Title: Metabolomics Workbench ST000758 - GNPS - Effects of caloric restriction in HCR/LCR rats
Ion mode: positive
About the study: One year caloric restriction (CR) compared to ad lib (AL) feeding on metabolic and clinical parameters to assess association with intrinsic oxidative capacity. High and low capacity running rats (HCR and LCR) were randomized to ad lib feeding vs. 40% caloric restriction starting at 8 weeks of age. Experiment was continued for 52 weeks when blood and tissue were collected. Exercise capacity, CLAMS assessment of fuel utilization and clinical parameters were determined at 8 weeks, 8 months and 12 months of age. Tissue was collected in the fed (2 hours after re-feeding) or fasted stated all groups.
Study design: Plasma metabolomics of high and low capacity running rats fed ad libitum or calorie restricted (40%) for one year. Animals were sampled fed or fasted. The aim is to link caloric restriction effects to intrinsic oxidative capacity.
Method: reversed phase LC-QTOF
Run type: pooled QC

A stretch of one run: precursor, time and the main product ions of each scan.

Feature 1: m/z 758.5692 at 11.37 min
{x=125.001 y=7, x=184.072 y=176, x=281.051 y=26, x=341.018 y=30, x=413.261 y=6, x=503.115 y=9, x=758.568 y=1000}

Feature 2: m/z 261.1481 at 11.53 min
{x=56.965 y=33, x=56.976 y=49, x=98.975 y=1000, x=99.981 y=520, x=116.985 y=140, x=117.987 y=23, x=140.001 y=102, x=141.005 y=77, x=141.039 y=218, x=141.051 y=51, x=158.991 y=191, x=159.014 y=82, x=159.054 y=218, x=159.998 y=109, x=160.036 y=137, x=177.046 y=58, x=178.011 y=58, x=178.047 y=87, x=201.024 y=230, x=201.063 y=245, x=244.119 y=68}

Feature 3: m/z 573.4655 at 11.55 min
{x=59.062 y=119, x=182.185 y=49, x=183.199 y=9, x=270.958 y=21, x=382.982 y=12, x=415.277 y=103, x=453.175 y=40, x=453.197 y=27, x=471.202 y=55, x=513.188 y=72, x=538.503 y=162, x=555.395 y=25, x=573.468 y=1000}

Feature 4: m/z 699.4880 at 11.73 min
{x=309.130 y=19, x=369.354 y=12, x=579.532 y=194, x=601.514 y=235, x=639.170 y=19, x=657.194 y=17, x=699.494 y=1000}

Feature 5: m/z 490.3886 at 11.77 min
{x=83.086 y=24, x=88.114 y=65, x=100.113 y=481, x=342.027 y=21, x=371.243 y=697, x=385.924 y=34, x=455.337 y=62, x=473.295 y=50, x=490.388 y=1000}

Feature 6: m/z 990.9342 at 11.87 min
{x=551.504 y=10, x=577.516 y=63, x=579.534 y=69, x=605.550 y=98, x=607.565 y=28, x=633.580 y=17, x=635.597 y=8, x=661.609 y=21, x=663.630 y=52, x=689.643 y=158, x=691.659 y=123, x=717.673 y=186, x=990.941 y=1000}

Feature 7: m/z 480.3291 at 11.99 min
{x=88.113 y=1000, x=89.116 y=385, x=90.120 y=51, x=102.128 y=38, x=223.064 y=28, x=281.050 y=21, x=372.962 y=22, x=445.367 y=63, x=463.382 y=117, x=480.329 y=129}

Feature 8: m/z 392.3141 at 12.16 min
{x=57.072 y=23, x=71.087 y=33, x=113.133 y=27, x=149.023 y=1000, x=150.027 y=502, x=167.034 y=136, x=168.037 y=68, x=262.153 y=22, x=279.160 y=35, x=280.163 y=78}

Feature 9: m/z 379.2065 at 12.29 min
{x=88.112 y=38, x=98.976 y=48, x=101.061 y=24, x=102.127 y=89, x=103.129 y=24, x=149.024 y=544, x=154.932 y=30, x=172.881 y=21, x=172.942 y=142, x=196.941 y=23, x=198.956 y=45, x=214.953 y=1000, x=232.961 y=221, x=250.088 y=38, x=256.966 y=322, x=257.002 y=84, x=258.945 y=77, x=258.964 y=329, x=260.959 y=39, x=274.975 y=67, x=275.011 y=233, x=276.972 y=147, x=277.009 y=53, x=300.886 y=104, x=318.933 y=57, x=319.011 y=294, x=319.145 y=29, x=319.203 y=57, x=320.953 y=29, x=362.260 y=122, x=362.316 y=61}

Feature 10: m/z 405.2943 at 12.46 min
{x=71.088 y=42, x=88.111 y=77, x=102.128 y=44, x=127.149 y=62, x=149.024 y=1000, x=167.032 y=21, x=182.984 y=22, x=198.965 y=47, x=198.979 y=109, x=214.248 y=32, x=236.942 y=68, x=240.912 y=85, x=240.987 y=34, x=241.024 y=316, x=256.968 y=35, x=257.036 y=88, x=259.034 y=212, x=275.053 y=36, x=275.162 y=55, x=282.964 y=55, x=284.953 y=130, x=293.179 y=75, x=301.023 y=57, x=302.939 y=230, x=303.021 y=38, x=327.958 y=139, x=338.964 y=152, x=344.981 y=143, x=345.187 y=82, x=345.238 y=31, x=345.966 y=153, x=370.317 y=169, x=370.348 y=85, x=388.329 y=173, x=388.367 y=238}

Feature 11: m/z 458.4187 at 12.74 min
{x=88.113 y=1000, x=89.059 y=22, x=102.128 y=48, x=121.066 y=39, x=180.977 y=48, x=286.167 y=81, x=315.180 y=158, x=371.979 y=184, x=398.298 y=511, x=416.307 y=73, x=423.371 y=122, x=441.268 y=125, x=441.322 y=513, x=441.398 y=100, x=458.419 y=408}

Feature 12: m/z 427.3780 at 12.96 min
{x=88.112 y=163, x=102.129 y=320, x=104.991 y=42, x=139.115 y=120, x=185.117 y=1000, x=198.960 y=58, x=203.136 y=175, x=262.981 y=927, x=280.985 y=103, x=315.252 y=109, x=323.030 y=440, x=324.329 y=331, x=339.043 y=113, x=341.035 y=377, x=344.983 y=967, x=366.950 y=78, x=367.012 y=78, x=391.203 y=81, x=409.276 y=165, x=410.285 y=124, x=410.394 y=290}

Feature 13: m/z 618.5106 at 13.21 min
{x=88.114 y=231, x=102.133 y=23, x=228.270 y=177, x=413.272 y=83, x=577.338 y=54, x=618.514 y=1000}

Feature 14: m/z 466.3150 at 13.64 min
{x=74.099 y=104, x=88.113 y=706, x=102.130 y=102, x=431.084 y=279, x=449.343 y=28, x=449.380 y=57, x=466.320 y=1000}

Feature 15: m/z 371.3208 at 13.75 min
{x=59.063 y=163, x=88.114 y=118, x=101.061 y=28, x=102.127 y=60, x=111.043 y=58, x=129.054 y=190, x=147.064 y=74, x=164.955 y=40, x=166.953 y=290, x=184.963 y=67, x=194.960 y=66, x=241.182 y=43, x=250.982 y=25, x=259.188 y=85, x=266.978 y=64, x=266.995 y=26, x=267.010 y=42, x=268.264 y=222, x=268.978 y=1000, x=310.934 y=21, x=311.038 y=35, x=311.124 y=45, x=353.287 y=22, x=354.334 y=74, x=354.373 y=111}

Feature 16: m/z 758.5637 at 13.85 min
{x=184.073 y=197, x=281.051 y=26, x=299.059 y=12, x=326.972 y=8, x=341.018 y=14, x=429.085 y=25, x=503.088 y=10, x=503.107 y=8, x=758.570 y=1000}

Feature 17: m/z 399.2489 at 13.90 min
{x=59.063 y=25, x=88.114 y=60, x=173.095 y=85, x=180.978 y=53, x=199.072 y=53, x=227.140 y=24, x=234.905 y=34, x=256.966 y=382, x=274.974 y=102, x=278.953 y=24, x=279.081 y=21, x=296.297 y=49, x=299.163 y=84, x=338.968 y=1000, x=339.036 y=29, x=339.158 y=93, x=353.320 y=24, x=356.981 y=122, x=381.313 y=319, x=382.367 y=64, x=399.251 y=552}

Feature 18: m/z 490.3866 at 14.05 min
{x=83.083 y=30, x=88.114 y=81, x=100.113 y=649, x=102.128 y=33, x=287.192 y=56, x=318.103 y=88, x=360.028 y=16, x=371.245 y=696, x=455.336 y=70, x=490.389 y=1000}

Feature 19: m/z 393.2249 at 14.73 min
{x=57.072 y=32, x=71.087 y=46, x=72.091 y=20, x=113.133 y=40, x=114.136 y=25, x=121.028 y=25, x=149.023 y=1000, x=150.026 y=932, x=151.028 y=579, x=167.034 y=127, x=168.037 y=136, x=169.039 y=93, x=263.156 y=29, x=272.938 y=45, x=280.162 y=72, x=281.166 y=99}

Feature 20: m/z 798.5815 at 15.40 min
{x=113.133 y=24, x=149.023 y=191, x=167.033 y=63, x=261.151 y=40, x=279.159 y=89, x=391.284 y=1000, x=408.314 y=26, x=798.586 y=164}

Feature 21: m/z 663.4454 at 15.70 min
{x=102.128 y=24, x=273.169 y=31, x=439.218 y=20, x=495.265 y=295, x=551.326 y=267, x=562.390 y=45, x=576.409 y=85, x=607.381 y=198, x=607.412 y=76, x=663.454 y=1000}

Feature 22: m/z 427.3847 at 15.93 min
{x=59.065 y=58, x=88.113 y=118, x=102.128 y=582, x=128.955 y=57, x=139.114 y=133, x=185.119 y=852, x=203.128 y=143, x=262.981 y=650, x=263.005 y=81, x=281.005 y=168, x=297.237 y=43, x=323.024 y=405, x=324.321 y=361, x=339.035 y=277, x=341.035 y=509, x=344.982 y=1000, x=366.973 y=48, x=367.173 y=144, x=410.397 y=355}

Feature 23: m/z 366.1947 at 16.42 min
{x=88.113 y=598, x=149.022 y=25, x=201.047 y=160, x=279.094 y=1000, x=295.225 y=47, x=313.242 y=34, x=331.264 y=39, x=349.261 y=53, x=349.295 y=64, x=366.199 y=164}

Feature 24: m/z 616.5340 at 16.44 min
{x=60.081 y=23, x=88.113 y=85, x=102.129 y=641, x=103.090 y=20, x=117.091 y=60, x=225.111 y=45, x=233.174 y=77, x=283.006 y=51, x=283.019 y=17, x=298.012 y=35, x=301.025 y=52, x=329.296 y=18, x=357.078 y=57, x=357.150 y=19, x=359.065 y=57, x=413.265 y=164, x=414.268 y=184, x=441.324 y=106, x=469.353 y=284, x=530.253 y=93, x=551.330 y=142, x=556.166 y=47, x=556.257 y=24, x=557.162 y=190, x=557.180 y=71, x=565.334 y=168, x=565.351 y=24, x=572.288 y=96, x=572.308 y=72, x=580.246 y=97, x=581.377 y=243, x=581.468 y=24, x=599.371 y=123, x=599.409 y=111, x=599.431 y=197, x=616.532 y=1000}

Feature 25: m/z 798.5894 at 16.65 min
{x=113.133 y=27, x=149.023 y=192, x=167.035 y=61, x=261.149 y=43, x=279.157 y=95, x=391.284 y=1000, x=408.309 y=36, x=798.579 y=115}

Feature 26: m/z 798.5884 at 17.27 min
{x=113.132 y=25, x=149.023 y=238, x=167.034 y=70, x=261.148 y=49, x=279.159 y=103, x=391.285 y=1000, x=408.310 y=38, x=798.592 y=125}

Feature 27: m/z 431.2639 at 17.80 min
{x=59.062 y=177, x=88.114 y=1000, x=89.116 y=435, x=128.953 y=262, x=164.920 y=74, x=166.950 y=149, x=222.998 y=516, x=282.993 y=194, x=328.905 y=209, x=344.965 y=321, x=370.932 y=998, x=417.936 y=118}

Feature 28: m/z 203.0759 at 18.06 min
{x=61.932 y=24, x=79.057 y=22, x=82.998 y=443, x=98.972 y=41, x=101.009 y=1000, x=101.949 y=25, x=111.005 y=32, x=119.020 y=147, x=123.081 y=30, x=139.084 y=63, x=143.021 y=93, x=143.034 y=76, x=143.055 y=258, x=155.088 y=23, x=159.115 y=23, x=161.028 y=173, x=161.065 y=208, x=161.098 y=118, x=162.035 y=23, x=168.111 y=55, x=173.105 y=24, x=185.048 y=56, x=186.112 y=52, x=203.077 y=119}

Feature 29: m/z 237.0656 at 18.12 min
{x=54.988 y=37, x=56.968 y=21, x=88.110 y=41, x=98.977 y=1000, x=99.014 y=53, x=116.969 y=101, x=116.988 y=57, x=117.025 y=36, x=158.997 y=486, x=159.033 y=300, x=177.008 y=199, x=177.045 y=119, x=177.081 y=42, x=195.037 y=115, x=219.019 y=64, x=219.054 y=153, x=219.091 y=45}

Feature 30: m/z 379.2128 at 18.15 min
{x=149.024 y=109, x=154.932 y=99, x=172.945 y=118, x=183.113 y=21, x=186.943 y=21, x=196.940 y=66, x=214.865 y=23, x=214.954 y=1000, x=214.992 y=39, x=216.963 y=40, x=232.961 y=240, x=250.977 y=25, x=256.882 y=28, x=256.966 y=280, x=256.999 y=92, x=257.014 y=25, x=258.941 y=35, x=258.963 y=200, x=274.863 y=24, x=274.977 y=147, x=275.014 y=122, x=276.952 y=112, x=276.973 y=70, x=292.989 y=40, x=293.016 y=47, x=296.971 y=20, x=300.929 y=20, x=317.031 y=21, x=317.057 y=21, x=318.925 y=28, x=318.965 y=56, x=319.005 y=98, x=319.162 y=98, x=319.238 y=21, x=362.210 y=30, x=379.209 y=46}

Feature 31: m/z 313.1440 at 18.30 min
{x=59.063 y=68, x=65.040 y=57, x=91.055 y=748, x=100.112 y=36, x=121.027 y=64, x=143.086 y=32, x=147.116 y=43, x=149.023 y=1000, x=192.898 y=37, x=196.952 y=50, x=205.087 y=322, x=210.928 y=39, x=239.069 y=55, x=239.086 y=28, x=252.962 y=28, x=277.203 y=30, x=288.928 y=61, x=294.945 y=76, x=295.224 y=145, x=295.245 y=76, x=296.209 y=31}

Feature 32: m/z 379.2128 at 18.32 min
{x=98.974 y=33, x=149.021 y=162, x=154.933 y=55, x=172.944 y=156, x=196.943 y=80, x=198.959 y=30, x=214.954 y=1000, x=214.995 y=33, x=216.931 y=24, x=216.953 y=29, x=230.904 y=25, x=230.990 y=34, x=232.964 y=231, x=250.973 y=41, x=256.934 y=45, x=256.964 y=295, x=257.000 y=109, x=257.018 y=36, x=258.958 y=296, x=259.962 y=21, x=261.154 y=21, x=274.926 y=21, x=274.981 y=120, x=275.014 y=155, x=276.956 y=90, x=276.975 y=85, x=293.019 y=22, x=296.957 y=22, x=317.027 y=23, x=318.889 y=30, x=318.943 y=23, x=318.970 y=62, x=319.001 y=94, x=336.976 y=42, x=337.006 y=33, x=379.207 y=49}

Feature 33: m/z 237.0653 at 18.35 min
{x=54.987 y=28, x=56.968 y=32, x=71.954 y=24, x=98.976 y=1000, x=116.969 y=80, x=116.985 y=78, x=117.025 y=26, x=158.997 y=527, x=159.033 y=281, x=177.007 y=146, x=177.045 y=61, x=195.036 y=90, x=219.017 y=31, x=219.054 y=107, x=219.091 y=32}

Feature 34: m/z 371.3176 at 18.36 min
{x=59.063 y=161, x=59.069 y=67, x=69.073 y=116, x=101.062 y=70, x=111.043 y=312, x=129.052 y=218, x=129.061 y=40, x=147.063 y=127, x=166.954 y=439, x=177.121 y=70, x=184.962 y=166, x=192.921 y=73, x=194.962 y=97, x=241.002 y=81, x=241.181 y=135, x=250.976 y=28, x=264.969 y=142, x=264.995 y=57, x=266.976 y=285, x=266.991 y=171, x=267.037 y=85, x=268.259 y=29, x=268.979 y=1000, x=270.880 y=29, x=309.045 y=31, x=310.971 y=31, x=311.030 y=92, x=311.123 y=31, x=326.002 y=94, x=352.867 y=98, x=353.293 y=131, x=354.202 y=98, x=354.257 y=131, x=354.371 y=164, x=354.878 y=131, x=371.312 y=906}

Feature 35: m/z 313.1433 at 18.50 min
{x=65.040 y=33, x=91.054 y=691, x=149.023 y=1000, x=192.895 y=28, x=205.085 y=212, x=210.933 y=35, x=226.954 y=24, x=234.895 y=25, x=277.211 y=61, x=295.230 y=104, x=296.186 y=28, x=296.201 y=28, x=296.226 y=35, x=313.144 y=283}

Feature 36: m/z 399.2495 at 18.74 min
{x=57.072 y=17, x=98.977 y=32, x=101.095 y=28, x=174.937 y=27, x=180.975 y=30, x=199.073 y=118, x=214.954 y=106, x=216.946 y=23, x=234.899 y=14, x=256.964 y=331, x=258.941 y=17, x=274.976 y=90, x=275.016 y=20, x=296.953 y=53, x=299.160 y=206, x=338.969 y=722, x=339.028 y=30, x=356.979 y=141, x=381.315 y=104, x=399.248 y=1000}
